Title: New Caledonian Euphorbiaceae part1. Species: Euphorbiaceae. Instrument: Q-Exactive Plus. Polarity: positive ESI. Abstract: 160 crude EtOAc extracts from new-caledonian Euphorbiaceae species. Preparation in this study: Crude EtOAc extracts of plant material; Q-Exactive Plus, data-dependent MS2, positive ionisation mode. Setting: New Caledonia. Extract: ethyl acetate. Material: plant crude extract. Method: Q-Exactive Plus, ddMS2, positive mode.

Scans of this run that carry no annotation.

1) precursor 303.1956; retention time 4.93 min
       m/e  Abundance
   257.226       61.2
   189.164       55.6
   183.116       24.8
   175.148       31.5
   161.132       30.4
   159.117       32.4
   155.070       24.2
   149.132       68.7
   147.117       44.4
   145.101       35.2
   137.060       31.9
   135.117       46.3
   133.101       53.5
   121.101      100.0
   119.086       67.1
   109.101       67.7
   107.086       85.3
   105.070       61.2
    95.086       92.1
    95.050       36.8
    93.070       55.7
    81.070       68.0

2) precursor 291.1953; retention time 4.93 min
       m/e  Abundance
   291.195       72.9
   273.185       44.7
   245.190       23.6
   163.148       52.6
   163.112       32.2
   149.132       25.3
   149.096       96.4
   145.101       32.1
   135.117       24.4
   135.080      100.0
   133.101       23.5
   123.080       28.1
   121.101       33.2
   109.101       27.6
   107.086       42.7
    99.081       24.4
    95.086       54.8
    95.050       51.2
    81.070       34.4
    81.034       73.1
    71.086       28.5
    69.070       31.6

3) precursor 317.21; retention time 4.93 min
       m/e  Abundance
   317.210       95.2
   299.200       38.1
   273.184      100.0
   269.190       27.5
   213.163       26.8
   159.117       34.0
   157.101       29.8
   149.096       30.3
   145.101       32.0
   135.080       43.3
   133.101       30.7
   121.101       40.6
   121.065       27.3
   119.085       49.0
   109.102       43.2
   107.086       61.0
   105.070       29.4
    95.086       45.4
    95.049       89.7
    93.070       35.8
    81.070       39.3
    81.034       64.9

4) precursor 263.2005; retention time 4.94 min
       m/e  Abundance
   263.201       20.5
   227.179       17.4
   207.138       27.0
   193.122       20.3
   175.111       16.7
   161.132       16.4
   161.096       15.8
   149.132      100.0
   149.096       18.9
   147.117       32.7
   135.117       69.2
   133.101       23.0
   121.101       76.0
   119.086       27.4
   115.075       21.9
   109.101       49.1
   107.086       56.8
    95.086       43.0
    93.070       46.9
    83.086       45.0
    81.070       23.9
    69.070       72.2

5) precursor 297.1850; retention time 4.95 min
       m/e  Abundance
   297.184       69.3
   269.190       49.6
   251.179       43.6
   223.148       27.1
   213.127       30.9
   209.133       26.8
   199.148       29.1
   197.132       23.7
   195.117       30.9
   187.112       47.3
   185.132       42.1
   173.096       36.3
   171.117       28.5
   159.117       22.7
   157.101      100.0
   145.101       32.6
   143.085       26.2
   107.086       22.0
    99.044       79.7
    95.050       31.4
    83.050       32.8
    81.070       28.4

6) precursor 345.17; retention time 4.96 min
       m/e  Abundance
   217.122       12.0
   189.127       18.4
   183.117       13.5
   175.112       12.3
   173.132       22.2
   171.117       22.6
   161.132       19.5
   157.101       14.2
   147.117       19.3
   145.101       35.8
   137.023       30.5
   133.101       16.0
   131.085       15.8
   121.101       14.2
   121.065       19.6
   119.086       22.4
   107.086       26.0
   105.070       46.1
    95.086       18.8
    95.013      100.0
    93.070       14.9
    81.070       11.5

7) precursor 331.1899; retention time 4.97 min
       m/e  Abundance
   331.188      100.0
   313.179       17.0
   285.184       30.5
   267.174       17.6
   207.137       16.1
   191.143       10.6
   175.148       20.3
   173.132       12.1
   163.112       14.4
   151.112       10.9
   135.080       30.1
   133.101       12.6
   121.101       11.1
   121.065       13.8
   119.085       16.0
   107.086       22.7
   105.070       20.9
    95.086       15.6
    95.049       23.3
    93.070       14.2
    81.070       11.0
    81.034       17.9

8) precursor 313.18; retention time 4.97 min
       m/e  Abundance
   313.179      100.0
   268.177       14.5
   267.174       95.8
   249.163       16.9
   239.143       18.4
   231.138       21.2
   225.126       17.2
   211.111       24.2
   205.122       23.6
   185.132       23.5
   183.117       14.6
   173.132       17.6
   163.112       15.8
   159.117       18.7
   135.080       30.7
   121.065       33.5
   109.065       16.8
   107.086       16.4
   105.070       25.7
    95.086       18.0
    95.049       36.5
    81.034       22.1

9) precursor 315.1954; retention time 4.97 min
       m/e  Abundance
   315.195       62.9
   297.185       36.7
   269.190       47.4
   221.152       30.6
   201.164       44.8
   175.148       45.2
   159.117       45.7
   147.117       40.9
   145.101       47.3
   135.117       31.0
   135.080       29.4
   133.101       39.6
   121.101       65.2
   119.086       56.5
   109.101       43.3
   107.086      100.0
   105.070       47.1
    95.086       72.1
    95.050       45.4
    93.070       66.4
    81.070       56.4
    81.034       35.6

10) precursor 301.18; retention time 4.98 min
       m/e  Abundance
   301.178       26.8
   283.169       47.0
   255.210       37.2
   255.174       29.8
   199.148       21.3
   173.132       61.2
   171.116       21.4
   159.117       24.7
   147.117       25.6
   145.101       36.0
   133.101       22.3
   131.086       38.4
   121.101       28.8
   121.065       37.6
   119.086       32.4
   111.044       27.2
   109.101       28.6
   107.086      100.0
   105.070       46.0
    95.086       45.6
    93.070       33.1
    81.070       34.4

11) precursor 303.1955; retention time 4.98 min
       m/e  Abundance
   189.164       67.3
   173.132       27.1
   161.132       30.4
   159.117       33.0
   149.132       45.0
   147.117       46.6
   145.101       43.0
   137.060       30.1
   135.117       39.3
   133.101       55.8
   131.085       30.9
   121.101       88.3
   119.086       87.1
   109.101       59.8
   109.065       26.0
   107.086      100.0
   105.070       74.5
    95.086       87.0
    93.070       60.4
    81.070       82.2
    79.055       27.1
    69.070       30.0

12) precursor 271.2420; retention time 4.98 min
       m/e  Abundance
   271.242      100.0
   229.195        9.7
   215.179       25.4
   201.164       20.6
   189.164       16.6
   187.148       16.9
   175.148       23.6
   163.148       10.6
   161.132       21.2
   149.132       15.8
   147.117       11.7
   135.117       20.0
   133.101       12.9
   123.117       17.3
   121.101       26.4
   119.086       17.9
   109.101       31.4
   107.086       18.1
   105.070       14.4
    95.086       29.9
    93.070       11.1
    81.070       20.9

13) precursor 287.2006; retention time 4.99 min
       m/e  Abundance
   270.229       22.1
   269.226       49.3
   245.190       24.5
   243.211       37.6
   229.195       45.3
   217.122       22.9
   205.122       25.8
   159.117       25.3
   153.091       43.7
   149.133       22.4
   145.101       27.6
   139.075       59.4
   135.117       55.5
   133.101       25.4
   121.101      100.0
   119.085       28.1
   109.101       47.7
   107.086       74.6
   105.070       21.4
    95.086       74.8
    93.070       73.8
    81.070       40.6

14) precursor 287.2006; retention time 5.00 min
       m/e  Abundance
   287.200       22.8
   269.226       48.7
   243.210       37.3
   231.138       25.7
   229.195       39.2
   217.122       26.1
   205.122       34.1
   159.117       19.2
   153.091       55.7
   149.132       22.6
   145.101       23.9
   139.075       68.9
   135.117       49.3
   133.101       20.5
   121.101      100.0
   119.085       24.1
   109.101       44.6
   107.086       74.7
   105.070       24.1
    95.086       72.8
    93.070       64.8
    81.070       34.2

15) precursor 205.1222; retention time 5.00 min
       m/e  Abundance
   205.122       51.7
   187.111       48.7
   159.117      100.0
   149.132       14.9
   149.059       16.0
   147.117       13.6
   147.080       48.5
   145.101       21.6
   135.044       23.4
   133.101       20.2
   131.085       25.1
   121.101       20.6
   120.089       13.7
   119.085       44.6
   117.070       18.4
   109.101       15.9
   107.086       29.0
   105.070       34.2
    95.086       49.1
    93.070       17.2
    81.070       28.5
    69.070       18.8

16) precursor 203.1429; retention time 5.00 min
       m/e  Abundance
   203.143       53.5
   185.132       35.1
   175.148       54.3
   161.132       20.1
   161.096       26.5
   159.117       13.6
   157.101       16.4
   147.117       80.7
   147.080       24.0
   145.101       15.4
   143.085       15.8
   133.101       86.3
   121.101       25.3
   119.086      100.0
   109.101       29.2
   109.065       35.4
   107.086       32.0
   105.070       53.9
    95.086       44.9
    93.070       18.5
    81.070       64.3
    69.070       15.2

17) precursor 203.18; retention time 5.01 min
       m/e  Abundance
   203.179       32.5
   185.132       36.8
   175.148       55.8
   161.132       15.8
   161.096       25.7
   157.101       15.7
   147.117       60.9
   147.080       25.4
   145.101       13.5
   143.085       15.8
   133.101       84.0
   131.085       13.3
   121.101       23.8
   119.086      100.0
   109.101       20.9
   109.065       36.6
   107.086       28.3
   105.070       51.1
    95.086       31.3
    93.070       14.9
    81.070       59.1
    69.070       14.6

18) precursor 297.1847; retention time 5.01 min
       m/e  Abundance
   297.184       38.1
   269.188       18.0
   251.179       20.3
   223.148       25.9
   215.143       18.4
   213.127       31.9
   209.132       19.3
   201.127       23.9
   199.148       28.3
   197.132       27.5
   195.116       19.5
   187.112       56.5
   185.132       50.3
   173.096       37.6
   171.117       28.9
   157.101      100.0
   145.101       18.0
   143.085       20.7
    99.044       92.6
    95.049       25.7
    83.049       31.7
    81.070       18.1

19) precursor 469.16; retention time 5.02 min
       m/e  Abundance
   385.093        3.4
   341.105        4.2
   339.088        3.5
   337.073        7.0
   275.057       28.2
   263.057       11.6
   260.077        5.7
   259.074       53.2
   257.058       19.7
   253.036        3.5
   249.078       24.3
   247.062       24.0
   247.026        4.0
   246.050       14.0
   245.046      100.0
   233.083        3.8
   232.070        3.3
   231.067       24.4
   231.032        6.4
   229.051       12.5
   219.031        9.7
    65.003        3.4

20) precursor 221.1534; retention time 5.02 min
       m/e  Abundance
   221.153       24.1
   203.143       34.2
   185.132        8.9
   175.148       50.7
   151.075        6.4
   147.117       11.5
   147.080        7.1
   137.060       23.8
   133.101       15.8
   125.060      100.0
   121.101        6.3
   119.086       26.4
   111.044        7.5
   107.086        6.6
   105.070        7.2
    97.065        6.5
    95.086       11.5
    93.070        7.1
    83.086       10.9
    81.070       20.9
    79.055       14.0
    69.070        8.1

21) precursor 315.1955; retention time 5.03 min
       m/e  Abundance
   315.195       30.3
   269.190       60.6
   268.177       16.5
   251.180       16.4
   221.153       80.7
   175.148      100.0
   147.117       26.2
   145.101       16.9
   133.101       24.7
   125.059       15.3
   121.101       24.3
   119.086       32.6
   109.101       17.1
   107.086       50.1
   105.070       27.7
    97.065       22.0
    95.086       27.2
    95.049       33.6
    93.070       32.2
    81.070       24.9
    81.034       18.1
    79.055       15.3

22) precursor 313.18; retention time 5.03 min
       m/e  Abundance
   313.179        9.0
   268.177       14.0
   267.174      100.0
   203.143       11.0
   175.148       63.9
   173.132       15.4
   159.116        8.4
   147.117       13.0
   145.101        7.3
   133.101       20.5
   119.086       32.4
   111.117        7.4
   109.101       10.5
   109.065        6.1
   107.086        7.7
   107.049       11.8
   105.070       31.7
    95.086       12.6
    95.013       22.3
    93.070        9.4
    81.070       10.1
    69.070        6.9

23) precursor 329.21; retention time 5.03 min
       m/e  Abundance
   329.211       17.6
   283.206       14.3
   219.137       18.2
   201.127       30.9
   175.148       21.7
   173.132       32.1
   171.117       19.1
   145.101       24.6
   131.085       15.0
   125.060       54.0
   121.101       21.0
   119.086       19.1
   109.101       25.7
   109.065       22.5
   108.045       34.4
   107.086       15.9
   105.070       45.2
    97.065       47.0
    95.086       26.8
    95.049      100.0
    95.013       18.7
    81.070       15.4

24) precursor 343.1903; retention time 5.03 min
       m/e  Abundance
   343.190      100.0
   311.164       32.7
   293.153       32.7
   283.169       22.2
   265.159       40.6
   173.132       18.9
   173.096       26.2
   161.096       35.7
   159.080       26.3
   151.075       36.3
   147.080       20.0
   145.101       25.7
   139.075       37.0
   135.080       38.5
   133.065       35.1
   131.086       29.5
   121.065       35.1
   107.049       33.8
   105.070       28.1
    95.049       24.4
    81.034       20.5
    79.055       29.6

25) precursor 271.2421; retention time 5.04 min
       m/e  Abundance
   271.242      100.0
   215.179       26.1
   201.164       19.3
   189.164       14.6
   187.148       19.1
   175.148       25.0
   161.132       24.9
   159.117       12.5
   149.132       16.6
   147.117       16.8
   135.117       22.0
   133.101       16.0
   123.117       19.3
   121.101       30.7
   119.086       22.0
   109.101       36.4
   107.086       20.9
   105.070       21.1
    95.086       36.9
    93.070       14.3
    81.070       23.7
    69.070       12.0

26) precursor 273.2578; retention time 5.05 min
       m/e  Abundance
   273.257       14.5
   227.179       10.3
   217.195        9.8
   203.179       10.8
   191.179       11.5
   177.164       14.8
   175.148        9.3
   164.152        9.7
   163.148      100.0
   149.132       39.8
   135.117       17.6
   133.101        9.8
   123.117       15.1
   121.101       25.7
   119.086       10.0
   109.101       31.6
   107.086       29.2
    95.086       33.7
    93.070       12.0
    83.086       11.1
    81.070       25.2
    69.070       30.6

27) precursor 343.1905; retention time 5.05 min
       m/e  Abundance
   343.190      100.0
   311.164       34.7
   293.153       36.5
   265.158       44.6
   173.132       27.9
   173.096       31.8
   161.096       48.8
   159.080       44.4
   151.075       50.9
   147.080       35.2
   145.101       35.1
   139.075       51.6
   135.080       59.9
   133.065       62.8
   131.085       43.1
   121.065       50.9
   119.086       32.7
   107.049       47.1
   105.070       43.6
    95.049       42.1
    81.034       30.9
    79.055       48.2

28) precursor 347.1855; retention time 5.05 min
       m/e  Abundance
   311.164       50.5
   293.153       34.4
   283.169      100.0
   273.148       63.9
   255.138       20.5
   232.145       20.9
   217.122       44.1
   185.132       21.2
   173.132       21.1
   147.117       71.3
   145.101       28.7
   139.075       41.3
   125.060       61.9
   121.101       23.8
   121.065       67.3
   119.086       36.8
   111.044       56.3
   107.086       34.3
   105.070       33.9
    95.086       27.3
    93.070       33.2
    81.070       27.4

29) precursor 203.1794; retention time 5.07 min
       m/e  Abundance
   203.179       89.4
   185.132        8.5
   175.148       22.0
   161.132       25.0
   161.096        7.2
   148.120        8.2
   147.117      100.0
   135.117        7.4
   133.101       64.5
   123.117       11.7
   121.101       27.3
   119.086       58.3
   109.101       42.8
   109.065        7.3
   107.086       31.8
   105.070       47.3
    95.086       53.0
    93.070       13.9
    91.055       10.5
    81.070       41.2
    69.070       14.5
    67.055        7.4

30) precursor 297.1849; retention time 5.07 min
       m/e  Abundance
   297.184       29.4
   223.148       21.1
   215.143       20.7
   213.127       32.5
   209.132       16.9
   201.127       22.7
   199.148       31.3
   197.132       22.3
   195.117       21.1
   187.112       67.0
   185.133       47.1
   173.096       40.6
   171.117       25.4
   169.101       16.8
   159.117       23.7
   157.101      100.0
   145.101       22.1
   143.085       28.8
    99.044       95.1
    95.050       26.9
    83.050       36.7
    55.055       17.1
